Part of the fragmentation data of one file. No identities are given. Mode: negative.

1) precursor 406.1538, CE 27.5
101.0596   100%
182.0927   30%
325.1841   6%
126.9946   4%

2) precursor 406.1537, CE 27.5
126.9946   100%
182.0927   99%
125.0220   23%
325.1841   20%
68.0241   12%
406.1536   9%
124.0143   7%
96.0190   5%
183.0963   5%
197.0270   5%

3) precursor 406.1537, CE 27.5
101.0596   100%
325.1841   19%
180.0769   10%
128.9917   6%
152.9949   6%
183.0114   5%
78.9577   5%

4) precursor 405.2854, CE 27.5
59.0125   100%
78.9577   8%
152.9949   5%
50.9046   5%
351.8820   5%
245.1590   5%

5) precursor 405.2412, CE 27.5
152.9950   100%
78.9578   69%
88.9868   23%
315.1952   19%
89.0231   9%
96.9684   9%
59.0123   5%
60.9918   4%

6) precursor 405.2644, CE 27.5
129.0546   100%
85.0646   21%
111.0440   10%
293.2122   8%

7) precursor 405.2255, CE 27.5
323.2224   100%
313.1785   83%
291.1967   80%
59.0126   56%
71.0490   36%
72.9918   33%
405.2201   24%
314.1814   11%
373.1873   11%
345.2046   11%
324.2263   11%
305.2131   10%
147.0807   10%
78.9578   9%
292.1999   9%
97.0649   9%
235.1691   8%
125.0960   8%
265.1810   6%
219.1390   5%
345.1439   5%
152.9948   5%
96.9587   5%
107.0497   5%
331.1757   4%
284.1431   4%

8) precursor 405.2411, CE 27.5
152.9950   100%
78.9578   55%
96.9686   7%
171.0064   5%

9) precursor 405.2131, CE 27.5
126.9946   100%
59.0125   70%
405.2120   28%
71.0125   23%
101.0232   17%
73.0282   11%
345.1920   8%
113.0233   8%
161.0446   8%
89.0232   8%
363.2022   7%
85.0283   7%
96.9588   5%
183.1383   4%

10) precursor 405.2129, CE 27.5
59.0125   100%

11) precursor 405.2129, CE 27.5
126.9946   100%
59.0125   75%
405.2126   45%
71.0125   31%
101.0232   25%
73.0282   20%
363.2023   13%
89.0232   11%
113.0233   9%
183.1381   9%
345.1920   8%
85.0283   8%
161.0447   8%
83.0126   7%
119.0337   4%

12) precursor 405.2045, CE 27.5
152.9949   100%
78.9578   65%
405.2049   9%
96.9684   5%

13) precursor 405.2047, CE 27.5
152.9950   100%
78.9578   70%
405.2044   9%
96.9684   4%

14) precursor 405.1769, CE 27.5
243.1235   100%
123.0441   51%
225.1131   35%
281.0668   32%
137.0234   23%
59.0125   22%
207.1022   22%
181.1229   16%
93.0334   14%
71.0126   12%
99.0075   10%
199.1332   10%
405.1760   10%
325.1447   8%
101.0230   8%
244.1274   7%
183.1015   7%
89.0232   7%
113.0233   6%
85.0281   6%
163.1118   5%
150.0312   5%
165.0549   5%
97.0283   4%
343.1551   4%

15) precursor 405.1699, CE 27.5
177.0332   100%
143.0453   45%
74.0235   20%
99.0552   14%
58.0285   8%
131.0454   4%

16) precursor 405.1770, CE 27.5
199.1334   100%
243.1236   81%
405.1760   48%
225.1131   31%
361.1872   24%
59.0125   22%
71.0126   20%
101.0229   10%
181.1228   10%
207.1022   10%
85.0283   8%
183.1382   7%
113.0233   7%
99.0075   6%
89.0230   5%
200.1374   5%
78.9578   5%

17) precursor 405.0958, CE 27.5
59.0125   100%
57.0332   14%
99.0439   10%
101.0232   5%
71.0126   4%

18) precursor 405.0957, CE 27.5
59.0125   100%
137.0236   10%
93.0334   5%

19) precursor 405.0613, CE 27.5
405.0618   100%
312.0275   50%
283.0248   48%
377.0664   36%
123.0441   24%
255.0296   23%
311.0197   23%
211.0395   20%
93.0334   16%
267.0297   15%
256.0373   14%
137.0233   14%
281.0666   11%
227.0341   10%
59.0124   10%
171.0444   9%
313.0339   9%
284.0310   9%
145.0285   9%
239.0346   8%
71.0126   6%
109.0285   6%
183.0442   6%
187.0392   6%
228.0419   6%
378.0689   5%
199.0395   5%
85.0282   5%

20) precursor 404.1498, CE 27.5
306.0766   100%
143.0453   87%
128.0343   56%
272.0891   35%
254.0782   27%
74.0235   24%
160.0065   23%
99.0554   23%
179.0458   17%
210.0881   16%
58.0285   12%
288.0653   10%
177.0333   9%
102.0548   9%
86.0236   9%
141.0660   9%
135.0554   7%
87.0552   7%
307.0796   7%
146.0451   6%
127.0506   5%
167.0455   5%
153.0658   4%
166.0984   4%

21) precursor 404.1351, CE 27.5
136.0395   100%
92.0493   37%
59.0126   9%
71.0126   6%
89.0232   5%

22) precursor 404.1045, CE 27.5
61.9870   100%

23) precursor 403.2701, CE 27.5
329.2332   100%
211.1336   24%
91.0389   18%
229.1444   18%
171.1019   17%
311.2227   11%
59.0125   9%
330.2372   8%
139.1121   6%
99.0805   5%

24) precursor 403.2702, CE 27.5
59.0125   100%
152.9950   59%
78.9578   34%
96.9590   8%
171.0056   8%

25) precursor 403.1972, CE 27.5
59.0125   100%

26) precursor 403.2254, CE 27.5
59.0125   100%
192.0418   97%
126.9946   75%
96.9591   61%
152.9951   55%
365.1416   42%
133.0279   38%
294.9002   35%
123.8886   32%
68.0241   32%
322.3638   30%
52.9068   26%

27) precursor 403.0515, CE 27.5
111.0076   100%
173.0083   44%
85.0281   19%
191.0189   17%
154.9979   14%
59.0124   9%
167.0339   8%
102.0548   8%
72.9918   7%
306.0762   7%
143.0453   7%
123.0442   6%
129.0184   5%
254.0780   5%
121.0285   5%

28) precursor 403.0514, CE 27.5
111.0076   100%
173.0083   47%
85.0283   29%
191.0190   26%
209.0298   20%
154.9978   17%
72.9916   10%
129.0183   7%
102.0548   7%
59.0124   7%
167.0341   7%
137.0236   6%
123.0440   6%
71.0125   6%
93.0333   5%
121.0285   5%
101.0231   5%
149.0235   5%
67.0176   5%
127.0507   5%
73.0283   4%

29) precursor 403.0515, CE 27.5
111.0077   100%
173.0082   42%
85.0282   21%
191.0191   17%
153.0005   17%
154.9977   16%
72.9919   9%
59.0126   8%
133.0495   7%
167.0340   7%
75.0075   7%
137.0234   6%
123.0441   6%
129.0183   6%
149.0232   5%
306.0770   5%
67.0176   4%
112.0110   4%

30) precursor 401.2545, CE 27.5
59.0125   100%
121.0285   44%
313.0709   12%
357.0614   5%

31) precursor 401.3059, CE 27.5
401.3058   100%
121.0283   2%
59.0124   1%
133.0496   1%
71.0125   1%

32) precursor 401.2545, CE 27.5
327.2176   100%
171.1020   19%
91.0389   18%
211.1332   17%
121.0284   17%
309.2075   11%
328.2209   10%
85.0283   9%
183.1384   8%
229.1440   7%
59.0126   6%
313.0721   5%
291.1963   5%
97.0648   4%

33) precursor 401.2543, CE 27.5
327.2176   100%
171.1019   28%
91.0388   18%
211.1329   17%
229.1444   12%
85.0283   10%
309.2062   8%
328.2218   8%
291.1960   7%
59.0124   7%
97.0646   4%
137.0961   4%
183.1381   4%

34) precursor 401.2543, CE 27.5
59.0125   100%
121.0283   10%
327.2176   5%

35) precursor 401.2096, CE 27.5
121.0284   100%
313.0726   32%
158.0598   15%
357.0594   14%
59.0124   13%
303.0275   13%
108.8984   9%
225.0553   8%
340.1624   6%
134.1589   5%

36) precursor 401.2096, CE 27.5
121.0284   100%
313.0726   32%
158.0598   15%
357.0594   14%
59.0124   13%
303.0275   13%
108.8984   9%
225.0553   8%
340.1624   6%
134.1589   5%

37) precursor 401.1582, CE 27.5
173.1175   100%
401.1580   40%
152.9950   25%
78.9578   14%
127.1119   6%
174.1208   5%

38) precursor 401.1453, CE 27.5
59.0125   100%
179.0707   53%
146.0365   21%
164.0474   15%
161.0596   6%
267.0982   4%

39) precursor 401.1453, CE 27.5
59.0126   100%
179.0706   50%
146.0364   25%
164.0470   17%
161.0602   7%

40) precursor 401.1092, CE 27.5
295.0934   100%
179.0342   77%
164.0345   60%
127.0503   46%
59.0125   43%
145.0609   42%
123.0442   37%
236.0798   30%
128.0343   27%
277.0827   26%
178.0503   20%
108.0206   15%
107.0490   12%
251.1045   12%
75.0075   10%
133.0496   9%
171.0405   9%
71.0126   7%
296.0974   7%
115.0028   7%
121.0284   5%
85.0281   5%
111.0075   5%
135.0442   5%
371.1344   5%
101.0232   5%
109.0281   5%
178.0141   5%

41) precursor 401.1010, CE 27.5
59.0124   100%
341.1716   72%
323.1627   53%
117.0182   47%
114.0188   44%
131.0446   36%
96.0078   29%
83.9687   28%
234.1159   28%
128.0339   27%
115.9570   25%

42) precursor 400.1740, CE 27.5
203.1283   100%
400.1748   41%
78.9578   27%
185.1176   10%
196.0374   9%
201.1132   8%
140.0109   6%
59.0125   6%
204.1320   5%
71.0125   5%
127.1120   4%

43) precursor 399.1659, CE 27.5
59.0125   100%

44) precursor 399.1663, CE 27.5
59.0125   100%
78.9578   6%
152.9952   6%

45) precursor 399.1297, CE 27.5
59.0125   100%
219.0655   10%
101.0233   10%
119.0342   8%
71.0125   5%
78.9577   5%
89.0231   5%

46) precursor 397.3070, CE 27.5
143.1180   100%
397.3069   93%
130.0863   69%
96.9589   68%
79.9560   9%
353.3179   7%
73.0394   6%
266.2127   6%
299.2600   5%
187.1084   5%
122.9747   4%

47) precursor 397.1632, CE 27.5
229.1441   100%
397.1623   33%
78.9578   20%
110.9842   14%
167.0107   12%
211.1334   9%
230.1473   7%
185.0212   4%

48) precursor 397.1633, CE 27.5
229.1441   100%
397.1629   14%
78.9578   9%
211.1334   8%
230.1476   5%
110.9841   4%

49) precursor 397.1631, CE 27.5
229.1441   100%
235.0972   11%
78.9578   10%
397.1631   10%
230.1475   7%
127.1118   4%

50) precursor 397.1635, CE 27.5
229.1441   100%
397.1631   13%
230.1478   6%
211.1334   6%
78.9578   6%

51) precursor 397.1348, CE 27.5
59.0125   100%
71.0126   98%
101.0233   82%
89.0232   71%
397.1350   64%
113.0233   32%
235.0818   24%
73.0282   22%
125.0235   22%
119.0340   21%
161.0447   21%
85.0284   19%
97.0283   17%
87.0075   16%
143.0338   12%
83.0127   9%
72.9919   8%
95.0125   8%
99.0075   8%
133.0496   7%
57.0331   5%
69.0332   5%
179.0554   5%
58.0047   5%
55.0177   4%
139.0393   4%
221.0665   4%

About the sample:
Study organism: Cucurbita moschata
Mass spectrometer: Q Exactive
Project: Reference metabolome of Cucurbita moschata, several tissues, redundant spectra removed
